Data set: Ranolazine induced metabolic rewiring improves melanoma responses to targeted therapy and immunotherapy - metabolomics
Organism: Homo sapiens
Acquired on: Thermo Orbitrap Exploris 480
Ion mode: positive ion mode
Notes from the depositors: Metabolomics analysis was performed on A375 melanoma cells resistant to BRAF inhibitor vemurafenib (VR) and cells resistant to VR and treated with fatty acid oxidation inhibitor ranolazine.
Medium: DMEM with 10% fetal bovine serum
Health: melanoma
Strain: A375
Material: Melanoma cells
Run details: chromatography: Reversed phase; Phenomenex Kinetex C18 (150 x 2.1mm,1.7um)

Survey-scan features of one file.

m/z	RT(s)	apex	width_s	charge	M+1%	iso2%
755.540	124	1.6e5	12	-	-	-
223.097	124	1.3e5	1	-	-	-
152.995	124	1.1e5	27	-	-	-
225.185	124	7.4e4	4	-	-	-
131.035	124	7.3e4	13	-	-	-
760.526	124	6.2e4	9	-	-	-
173.117	124	5.2e4	7	-	-	-
183.138	124	5.1e4	5	-	-	-
526.314	124	4.9e4	3	-	-	-
302.305	124	5.3e5	2	1	25	-
87.092	124	4.4e5	2	-	-	-
118.528	124	3.6e5	21	-	-	-
126.103	124	3.2e5	2	-	-	-
235.190	124	2.5e5	2	-	-	-
407.250	124	2.0e5	16	-	-	-
99.014	124	1.7e5	1	-	-	-
136.022	124	1.7e5	2	-	-	-
239.128	124	1.0e5	2	-	-	-
269.175	124	7.2e4	2	-	-	-
749.589	124	6.7e4	11	-	-	-
434.339	125	3.3e5	6	-	-	-
261.110	125	2.5e5	2	-	-	-
343.286	125	2.3e5	12	2	48	-
97.514	125	2.1e5	7	-	-	-
258.279	125	2.0e5	2	-	-	-
748.528	125	1.8e5	15	-	-	-
163.075	125	1.3e5	2	-	-	-
408.759	125	1.3e5	4	-	-	-
269.211	125	1.3e5	6	-	-	-
757.558	125	9.0e4	11	-	-	-
210.185	125	8.6e4	1	-	-	-
111.968	125	8.0e4	8	-	-	-
272.222	125	7.8e4	1	-	-	-
800.046	125	7.7e4	6	-	-	-
95.086	125	6.1e4	4	-	-	-
142.123	125	5.9e4	5	-	-	-
114.091	125	5.4e4	6	-	-	-
237.185	125	4.9e4	3	-	-	-
69.070	125	3.2e5	1	-	-	-
195.993	125	2.0e5	8	-	-	-
111.522	125	1.9e5	7	-	-	-
394.242	125	1.9e5	8	-	-	-
415.261	125	1.2e5	16	2	58	-
503.296	125	8.3e4	3	-	-	-
133.079	125	6.9e4	11	-	-	-
109.023	125	7.3e5	29	-	-	-
250.178	125	6.0e5	2	1	12	-
406.748	125	3.8e5	16	-	-	-
497.343	125	2.9e5	3	1	16	-
742.539	125	2.4e5	16	-	-	-
500.379	125	1.9e5	2	-	-	-
87.512	125	1.3e5	14	-	-	-
428.771	125	6.7e4	6	-	-	-
795.573	125	6.3e4	4	-	-	-
737.579	125	6.2e4	2	-	-	-
234.132	125	5.6e4	5	-	-	-
88.076	126	2.9e5	42	-	-	-
812.615	126	2.6e5	15	-	-	-
708.545	126	2.5e5	9	-	-	-
211.169	126	2.3e5	2	-	-	-
193.159	126	1.8e5	2	-	-	-
100.039	126	1.5e5	4	-	-	-
223.169	126	1.4e5	5	-	-	-
175.148	126	1.4e5	2	-	-	-
126.972	126	1.0e5	6	-	-	-
780.589	126	1.0e5	13	-	-	-
183.988	126	9.2e4	4	-	-	-
406.758	126	9.1e4	8	-	-	-
822.601	126	8.2e4	7	-	-	-
758.062	126	7.7e4	2	-	-	-
367.336	126	6.5e4	5	-	-	-
167.107	126	5.7e4	4	-	-	-
157.122	126	5.4e4	4	-	-	-
718.594	126	5.2e4	4	-	-	-
389.727	126	5.1e4	6	-	-	-
200.972	126	4.8e4	3	-	-	-
128.118	126	7.4e5	1	-	-	-
101.071	126	6.0e5	2	-	-	-
110.071	126	5.6e5	1	-	-	-
191.164	126	4.3e5	2	-	-	-
74.060	126	4.1e5	18	-	-	-
420.764	126	4.0e5	17	1	28	-
763.595	126	3.1e5	14	1	19	-
115.050	126	2.7e5	2	-	-	-
101.035	126	2.5e5	3	-	-	-
99.014	126	2.2e5	3	-	-	-
792.555	126	1.8e5	12	-	-	-
398.311	126	1.5e5	2	-	-	-
87.055	126	1.4e5	4	-	-	-
255.159	126	1.1e5	2	-	-	-
797.589	126	1.1e5	8	-	-	-
800.552	126	1.1e5	7	2	81	-
787.039	126	1.1e5	7	2	118	-
84.064	126	1.0e5	7	-	-	-
90.055	126	1.0e5	7	-	-	-
110.009	126	8.1e4	5	-	-	-
115.112	126	7.8e4	1	-	-	-
109.524	126	7.1e4	13	-	-	-
155.993	126	6.6e4	2	-	-	-
752.523	126	5.9e4	2	-	-	-
